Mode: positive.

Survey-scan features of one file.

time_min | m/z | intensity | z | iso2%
6.75 | 100.511 | 1.8e1 | - | -
6.75 | 149.953 | 9.1e0 | - | -
6.76 | 111.986 | 2.7e1 | - | -
6.76 | 113.967 | 8.1e1 | - | -
6.76 | 159.977 | 1.8e1 | - | -
6.77 | 110.020 | 2.4e1 | - | -
6.77 | 155.010 | 1.5e1 | - | -
6.77 | 111.520 | 1.5e1 | - | -
6.78 | 843.257 | 2.7e1 | - | -
6.79 | 115.965 | 2.4e1 | - | -
6.80 | 186.961 | 5.0e1 | - | -
6.80 | 100.007 | 6.1e0 | - | -
6.81 | 831.295 | 4.5e0 | - | -
6.82 | 759.420 | 1.4e1 | - | -
6.86 | 112.018 | 3.8e1 | - | -
6.89 | 955.347 | 6.1e0 | - | -
6.90 | 111.987 | 3.2e1 | - | -
6.90 | 110.018 | 2.3e1 | - | -
6.90 | 126.955 | 7.3e0 | - | -
6.91 | 130.970 | 8.5e1 | - | -
6.93 | 599.312 | 8.3e1 | - | -
6.94 | 155.001 | 1.8e1 | - | -
6.94 | 115.962 | 1.6e1 | - | -
6.94 | 129.961 | 6.1e0 | - | -
6.95 | 843.214 | 8.1e0 | - | -
6.96 | 145.931 | 1.6e1 | - | -
6.98 | 184.983 | 1.7e1 | - | -
6.98 | 156.971 | 1.0e1 | - | -
6.98 | 1463.678 | 8.1e0 | - | -
6.98 | 100.506 | 1.9e1 | - | -
7.00 | 171.151 | 7.9e0 | - | -
7.01 | 714.082 | 4.4e1 | - | -
7.02 | 156.979 | 1.7e1 | - | -
7.02 | 428.005 | 1.0e1 | - | -
7.03 | 111.021 | 9.1e1 | - | -
7.04 | 601.314 | 1.9e1 | - | -
7.04 | 114.968 | 9.7e0 | - | -
7.04 | 557.162 | 4.2e1 | - | -
7.04 | 125.965 | 6.1e0 | - | -
7.05 | 549.124 | 2.1e1 | - | -
7.05 | 616.286 | 1.7e1 | - | -
7.07 | 497.162 | 6.5e1 | - | -
7.11 | 330.081 | 3.9e1 | - | -
7.12 | 601.331 | 3.1e1 | - | -
7.12 | 159.969 | 1.3e1 | - | -
7.13 | 497.155 | 3.4e1 | - | -
7.13 | 110.018 | 2.0e1 | - | -
7.14 | 115.964 | 1.6e1 | - | -
7.15 | 909.293 | 1.8e1 | - | -
7.15 | 695.402 | 1.7e1 | - | -
7.15 | 163.043 | 1.6e1 | - | -
7.16 | 360.284 | 6.4e1 | - | -
7.16 | 114.969 | 1.1e1 | - | -
7.17 | 505.370 | 3.1e1 | - | -
7.19 | 110.021 | 2.1e1 | - | -
7.19 | 325.136 | 1.3e1 | - | -
7.19 | 169.988 | 1.2e1 | - | -
7.20 | 385.160 | 1.1e2 | - | -
7.20 | 257.199 | 8.7e1 | - | -
7.20 | 709.376 | 4.6e1 | - | -
7.21 | 266.067 | 1.1e2 | - | -
7.21 | 177.133 | 6.8e1 | - | -
7.21 | 235.172 | 5.5e1 | - | -
7.21 | 621.417 | 2.7e1 | - | -
7.21 | 150.137 | 1.8e1 | - | -
7.21 | 312.224 | 1.3e1 | - | -
7.22 | 425.181 | 4.7e1 | - | -
7.22 | 167.140 | 2.1e1 | - | -
7.22 | 733.337 | 7.7e0 | - | -
7.24 | 186.966 | 3.9e1 | - | -
7.24 | 111.519 | 9.1e0 | - | -
7.25 | 154.992 | 2.3e1 | - | -
7.26 | 113.966 | 7.0e1 | - | -
7.26 | 102.099 | 7.7e0 | - | -
7.28 | 111.020 | 1.0e2 | - | -
7.28 | 141.963 | 6.4e1 | - | -
7.28 | 549.128 | 1.8e1 | - | -
7.28 | 117.972 | 7.1e0 | - | -
7.31 | 110.018 | 2.7e1 | - | -
7.31 | 322.999 | 1.3e1 | - | -
7.31 | 147.959 | 7.1e0 | - | -
7.32 | 113.019 | 8.1e0 | - | -
7.34 | 169.984 | 2.2e1 | - | -
7.35 | 111.981 | 2.4e1 | - | -
7.35 | 112.961 | 1.7e1 | - | -
7.37 | 112.019 | 4.0e1 | - | -
7.38 | 113.015 | 1.1e1 | - | -
7.39 | 102.087 | 9.3e0 | - | -
7.40 | 130.972 | 6.9e1 | - | -
7.41 | 128.955 | 7.3e1 | - | -
7.41 | 169.987 | 1.9e1 | - | -
7.41 | 153.983 | 8.2e0 | - | -
7.42 | 275.193 | 1.2e1 | - | -
7.42 | 113.967 | 7.3e1 | - | -
7.43 | 186.967 | 6.2e1 | - | -
7.43 | 143.961 | 1.5e1 | - | -
7.44 | 226.187 | 3.1e1 | - | -
7.46 | 110.019 | 2.3e1 | - | -
7.46 | 1704.959 | 8.6e0 | - | -
7.46 | 101.060 | 7.4e0 | - | -
7.47 | 154.991 | 1.8e1 | - | -
7.47 | 279.094 | 1.2e1 | - | -
7.48 | 100.511 | 2.1e1 | - | -
7.48 | 186.963 | 4.6e1 | - | -
7.48 | 241.884 | 1.4e1 | - | -
7.48 | 114.973 | 1.3e1 | - | -
7.49 | 141.966 | 5.0e1 | - | -
7.50 | 155.989 | 5.1e0 | - | -
7.52 | 171.995 | 1.4e1 | - | -
7.53 | 307.095 | 1.1e2 | - | -
7.53 | 716.416 | 5.9e1 | - | -
7.53 | 362.297 | 4.8e1 | - | -
7.53 | 348.280 | 4.3e1 | - | -
7.53 | 308.092 | 3.0e1 | - | -
7.53 | 115.962 | 1.7e1 | - | -
7.53 | 149.947 | 9.1e0 | - | -
7.53 | 296.238 | 8.7e1 | - | -
7.53 | 387.167 | 6.6e1 | - | -
7.54 | 128.953 | 5.8e1 | - | -
7.54 | 186.965 | 4.8e1 | - | -
7.55 | 165.130 | 9.4e1 | - | -
7.57 | 147.118 | 6.3e1 | - | -
7.57 | 727.432 | 8.1e0 | - | -
7.58 | 610.315 | 9.1e0 | - | -
7.58 | 125.107 | 8.7e0 | - | -
7.60 | 109.095 | 1.1e1 | - | -
7.60 | 806.274 | 8.1e0 | - | -
7.61 | 487.266 | 1.2e1 | - | -
7.61 | 100.510 | 1.2e1 | - | -
7.62 | 182.997 | 1.2e1 | - | -
7.64 | 197.160 | 1.1e2 | - | -
7.64 | 387.172 | 1.1e2 | - | -
7.64 | 366.154 | 1.1e2 | - | -
7.64 | 266.069 | 1.0e2 | - | -
7.64 | 159.123 | 7.4e1 | - | -
7.64 | 713.414 | 3.4e1 | - | -
7.64 | 485.265 | 2.6e1 | - | -
7.64 | 615.316 | 9.1e0 | - | -
7.64 | 507.367 | 9.1e1 | - | -
7.64 | 177.137 | 8.0e1 | - | -
7.64 | 133.104 | 7.0e1 | - | -
7.64 | 135.119 | 6.9e1 | - | -
7.64 | 684.494 | 6.8e1 | - | -
7.64 | 259.212 | 3.4e1 | - | -
7.64 | 121.104 | 2.8e1 | - | -
7.64 | 111.080 | 1.9e1 | - | -
7.64 | 114.077 | 1.2e1 | - | -
7.65 | 481.323 | 3.5e1 | - | -
7.65 | 384.169 | 1.3e1 | - | -
7.66 | 107.087 | 2.3e1 | - | -
7.66 | 747.385 | 8.1e0 | - | -
7.67 | 113.964 | 4.5e1 | - | -
7.68 | 865.380 | 1.7e1 | - | -
7.69 | 169.988 | 1.8e1 | - | -
7.69 | 155.993 | 6.1e0 | - | -
7.71 | 267.104 | 3.1e1 | - | -
7.71 | 601.301 | 1.8e1 | - | -
7.71 | 109.101 | 1.5e1 | - | -
7.71 | 517.148 | 7.1e0 | - | -
7.72 | 237.156 | 9.4e1 | - | -
7.72 | 273.085 | 4.9e1 | - | -
7.72 | 111.520 | 9.1e0 | - | -
7.73 | 119.085 | 5.2e1 | - | -
7.73 | 309.108 | 2.4e1 | - | -
7.73 | 143.964 | 7.5e0 | - | -
7.74 | 180.153 | 1.0e2 | - | -
7.74 | 121.102 | 5.1e1 | - | -
7.74 | 453.263 | 3.9e1 | - | -
7.74 | 473.245 | 2.1e1 | - | -
7.74 | 169.994 | 1.6e1 | - | -
7.74 | 113.101 | 1.5e1 | - | -
7.75 | 162.142 | 8.3e1 | - | -
7.75 | 137.133 | 6.3e1 | - | -
7.75 | 105.073 | 4.9e1 | - | -
7.75 | 452.224 | 4.5e1 | - | -
7.75 | 110.019 | 2.5e1 | - | -
7.75 | 159.960 | 1.2e1 | - | -
7.76 | 113.015 | 1.0e1 | - | -
7.79 | 113.967 | 8.8e1 | - | -
7.79 | 139.983 | 1.5e1 | - | -
7.80 | 128.955 | 6.7e1 | - | -
7.80 | 141.968 | 6.5e1 | - | -
7.80 | 169.984 | 2.3e1 | - | -
7.80 | 130.971 | 7.2e1 | - | -
7.81 | 110.019 | 2.6e1 | - | -
7.81 | 566.318 | 2.4e1 | - | -
7.81 | 100.508 | 1.8e1 | - | -
7.82 | 100.010 | 6.1e0 | - | -
7.83 | 154.987 | 1.9e1 | - | -
7.84 | 112.016 | 4.5e1 | - | -
7.84 | 111.987 | 2.1e1 | - | -
7.84 | 161.135 | 1.7e1 | - | -
7.84 | 303.888 | 9.9e0 | - | -
7.85 | 140.996 | 1.0e1 | - | -
7.85 | 685.274 | 6.1e0 | - | -
7.87 | 129.960 | 6.1e0 | - | -
7.88 | 161.130 | 8.0e0 | - | -
7.90 | 531.306 | 7.2e1 | - | -
7.91 | 128.954 | 6.2e1 | - | -
7.91 | 111.529 | 1.1e1 | - | -
7.91 | 126.972 | 6.1e0 | - | -
7.91 | 186.963 | 5.9e1 | - | -
7.92 | 241.879 | 1.5e1 | - | -
7.92 | 157.990 | 5.1e0 | - | -
7.94 | 636.248 | 3.2e1 | - | -
7.94 | 171.995 | 2.0e1 | - | -
7.94 | 583.301 | 1.0e1 | - | -
7.95 | 141.960 | 5.8e1 | - | -
7.95 | 184.988 | 2.2e1 | - | -
7.95 | 117.958 | 8.2e0 | - | -
7.96 | 643.224 | 1.3e1 | - | -
7.97 | 680.266 | 4.9e1 | - | -
7.97 | 100.010 | 5.1e0 | - | -
7.97 | 602.359 | 1.2e2 | - | -
7.97 | 532.304 | 3.8e1 | - | -
7.97 | 112.020 | 3.7e1 | - | -
7.98 | 602.352 | 1.1e2 | - | -
7.98 | 283.251 | 7.9e1 | 1 | -
7.98 | 681.283 | 2.6e1 | - | -
7.99 | 683.272 | 1.8e1 | - | -
7.99 | 158.000 | 1.1e1 | - | -
7.99 | 728.217 | 1.0e1 | - | -
8.00 | 641.259 | 3.8e1 | - | -
8.00 | 115.972 | 2.1e1 | - | -
8.00 | 1463.885 | 7.1e0 | - | -
8.00 | 121.107 | 5.4e0 | - | -
8.01 | 583.354 | 1.4e1 | - | -
8.02 | 548.296 | 1.6e1 | - | -
8.02 | 114.969 | 1.1e1 | - | -
8.02 | 311.107 | 7.1e0 | - | -
8.04 | 125.990 | 7.1e0 | - | -
8.04 | 124.959 | 5.1e0 | - | -
8.06 | 112.964 | 2.0e1 | - | -
8.06 | 100.511 | 2.0e1 | - | -
8.06 | 158.017 | 7.8e0 | - | -
8.07 | 141.965 | 6.7e1 | - | -
8.08 | 149.028 | 1.5e1 | - | -
8.08 | 262.849 | 6.0e0 | - | -
8.10 | 110.022 | 3.1e1 | - | -
8.10 | 112.961 | 2.2e1 | - | -
8.10 | 302.265 | 7.1e0 | - | -
8.11 | 128.953 | 7.8e1 | - | -
8.12 | 186.959 | 5.0e1 | - | -
8.13 | 130.971 | 7.0e1 | - | -
8.13 | 141.963 | 6.3e1 | - | -
8.14 | 113.966 | 7.6e1 | - | -
8.14 | 159.965 | 1.3e1 | - | -
8.14 | 1461.045 | 4.9e0 | - | -
8.15 | 1705.387 | 8.1e0 | - | -
8.15 | 223.127 | 3.0e0 | - | -
8.16 | 128.957 | 8.1e1 | - | -
8.16 | 117.962 | 1.1e1 | - | -
8.16 | 110.517 | 5.1e0 | - | -
8.19 | 127.977 | 7.1e0 | - | -
8.21 | 112.016 | 5.7e1 | - | -
8.21 | 182.988 | 2.0e1 | - | -
8.24 | 110.019 | 2.9e1 | - | -
8.24 | 100.507 | 2.3e1 | - | -
8.24 | 223.983 | 3.0e0 | - | -
8.25 | 159.970 | 1.2e1 | - | -
8.26 | 117.971 | 1.1e1 | - | -
8.27 | 138.976 | 5.2e0 | - | -
8.28 | 193.148 | 3.0e0 | - | -
8.29 | 142.969 | 1.2e1 | - | -
8.30 | 115.963 | 2.1e1 | - | -
8.30 | 101.501 | 3.0e0 | - | -
8.31 | 128.954 | 8.2e1 | - | -
8.31 | 141.964 | 6.7e1 | - | -
8.31 | 186.964 | 6.3e1 | - | -
8.31 | 111.982 | 2.9e1 | - | -
8.32 | 111.518 | 1.4e1 | - | -
8.34 | 143.966 | 1.5e1 | - | -
8.35 | 199.995 | 9.1e0 | - | -
8.35 | 109.115 | 5.1e0 | - | -
8.36 | 111.984 | 3.1e1 | - | -
8.37 | 1461.313 | 7.4e0 | - | -
8.38 | 353.241 | 2.1e1 | - | -
8.40 | 112.020 | 5.4e1 | - | -
8.40 | 111.515 | 1.1e1 | - | -
8.41 | 112.963 | 1.9e1 | - | -
8.41 | 110.021 | 3.2e1 | - | -
8.41 | 114.969 | 1.1e1 | - | -
8.42 | 141.966 | 7.5e1 | - | -
8.42 | 159.971 | 1.4e1 | - | -
8.42 | 204.979 | 4.1e0 | - | -
8.43 | 110.016 | 2.8e1 | - | -
8.45 | 201.001 | 8.1e0 | - | -
8.45 | 236.962 | 5.1e0 | - | -
8.46 | 113.015 | 1.1e1 | - | -
8.46 | 678.216 | 4.1e0 | - | -
8.47 | 277.227 | 7.1e0 | - | -
8.47 | 149.032 | 4.1e0 | - | -
8.48 | 547.296 | 3.1e1 | - | -
8.50 | 113.967 | 8.4e1 | - | -
8.50 | 186.963 | 5.6e1 | - | -
8.51 | 100.507 | 2.0e1 | - | -
8.51 | 149.958 | 1.3e1 | - | -
8.51 | 313.270 | 8.3e0 | - | -
8.52 | 337.257 | 2.1e1 | - | -
8.52 | 149.967 | 8.2e0 | - | -
8.52 | 111.522 | 1.6e1 | - | -
8.52 | 600.324 | 1.5e1 | - | -
8.53 | 139.992 | 2.7e1 | - | -
8.53 | 112.522 | 1.4e1 | - | -
8.54 | 159.963 | 1.2e1 | - | -
8.55 | 144.002 | 6.1e0 | - | -
8.56 | 115.970 | 2.6e1 | - | -
8.56 | 199.997 | 1.1e1 | - | -
8.57 | 130.971 | 7.6e1 | - | -
8.57 | 266.097 | 8.1e0 | - | -
8.59 | 169.976 | 2.1e1 | - | -
8.60 | 176.969 | 7.2e0 | - | -
8.61 | 113.017 | 1.1e1 | - | -
8.61 | 158.004 | 1.0e1 | - | -
8.61 | 126.969 | 8.1e0 | - | -
8.62 | 100.510 | 2.1e1 | - | -
8.62 | 172.001 | 1.6e1 | - | -
8.63 | 110.020 | 3.8e1 | - | -
8.63 | 186.965 | 5.5e1 | - | -
8.63 | 159.969 | 1.5e1 | - | -
8.66 | 141.964 | 6.3e1 | - | -
8.66 | 165.990 | 7.1e0 | - | -
8.67 | 144.991 | 5.1e0 | - | -
8.68 | 115.970 | 3.4e1 | - | -
8.68 | 409.181 | 1.1e1 | - | -
8.71 | 114.981 | 1.1e1 | - | -
8.72 | 111.521 | 2.0e1 | - | -
8.74 | 184.981 | 1.7e1 | - | -
8.74 | 110.521 | 7.7e0 | - | -
8.74 | 497.289 | 6.1e0 | - | -
8.74 | 258.898 | 1.6e1 | - | -
8.75 | 102.095 | 7.1e0 | - | -
8.77 | 139.995 | 3.0e1 | - | -
8.79 | 112.524 | 1.3e1 | - | -
8.79 | 127.968 | 9.1e0 | - | -
8.80 | 113.016 | 9.1e0 | - | -
8.80 | 260.898 | 5.1e0 | - | -
8.82 | 114.085 | 1.0e1 | - | -
8.82 | 183.968 | 5.1e0 | - | -
8.84 | 111.981 | 3.0e1 | - | -
8.85 | 117.961 | 9.5e0 | - | -
8.85 | 140.964 | 7.0e0 | - | -
8.87 | 100.509 | 2.4e1 | - | -
8.88 | 124.962 | 6.2e0 | - | -
8.88 | 112.517 | 6.1e0 | - | -
8.89 | 110.023 | 3.6e1 | - | -
8.89 | 145.953 | 1.1e1 | - | -
8.90 | 275.209 | 6.0e1 | - | -
8.90 | 169.983 | 2.4e1 | - | -
8.90 | 224.003 | 8.1e0 | - | -
8.90 | 114.075 | 7.2e0 | - | -
8.92 | 131.974 | 6.1e0 | - | -
8.94 | 184.989 | 1.6e1 | - | -
8.95 | 110.017 | 2.7e1 | - | -
8.95 | 142.967 | 1.2e1 | - | -
8.95 | 449.261 | 1.9e1 | - | -
8.95 | 110.531 | 5.1e0 | - | -
8.96 | 221.166 | 1.8e1 | - | -
8.96 | 102.088 | 8.1e0 | - | -
8.98 | 111.523 | 2.2e1 | - | -
8.98 | 117.957 | 7.3e0 | - | -
9.00 | 112.016 | 6.4e1 | - | -
9.00 | 115.963 | 2.2e1 | - | -
9.01 | 455.213 | 1.2e1 | - | -
9.01 | 153.015 | 7.1e0 | - | -
9.02 | 159.967 | 1.7e1 | - | -
9.02 | 100.004 | 8.1e0 | - | -
9.02 | 137.990 | 5.1e0 | - | -
9.03 | 142.983 | 9.1e0 | - | -
9.05 | 102.034 | 7.1e0 | - | -
9.05 | 114.071 | 5.1e0 | - | -
9.06 | 110.019 | 3.0e1 | - | -
9.06 | 145.056 | 6.6e0 | - | -
9.07 | 128.954 | 6.7e1 | - | -
9.07 | 539.245 | 6.1e0 | - | -
9.07 | 155.987 | 5.1e0 | - | -
9.08 | 425.142 | 6.9e1 | - | -
9.08 | 127.964 | 5.1e0 | - | -
9.09 | 100.508 | 1.8e1 | - | -
9.10 | 369.173 | 4.2e1 | - | -
9.10 | 192.997 | 1.2e1 | - | -
9.11 | 433.250 | 5.5e1 | - | -
9.11 | 797.336 | 2.8e1 | - | -
9.11 | 127.041 | 2.0e1 | - | -
9.11 | 391.771 | 4.1e0 | - | -
9.12 | 466.228 | 1.1e2 | - | -
9.12 | 182.988 | 2.0e1 | - | -
9.12 | 485.291 | 1.8e1 | - | -
9.12 | 127.048 | 1.3e1 | - | -
9.12 | 791.393 | 5.6e1 | - | -
9.12 | 112.019 | 4.5e1 | - | -
9.12 | 288.298 | 3.0e1 | - | -
9.12 | 792.407 | 2.1e1 | - | -
9.13 | 115.966 | 2.7e1 | - | -
9.13 | 440.096 | 2.7e1 | - | -
9.13 | 247.016 | 1.6e1 | - | -
9.13 | 101.507 | 6.1e0 | - | -
9.14 | 487.109 | 4.9e1 | - | -
9.14 | 110.016 | 2.2e1 | - | -
9.14 | 149.037 | 1.0e1 | - | -
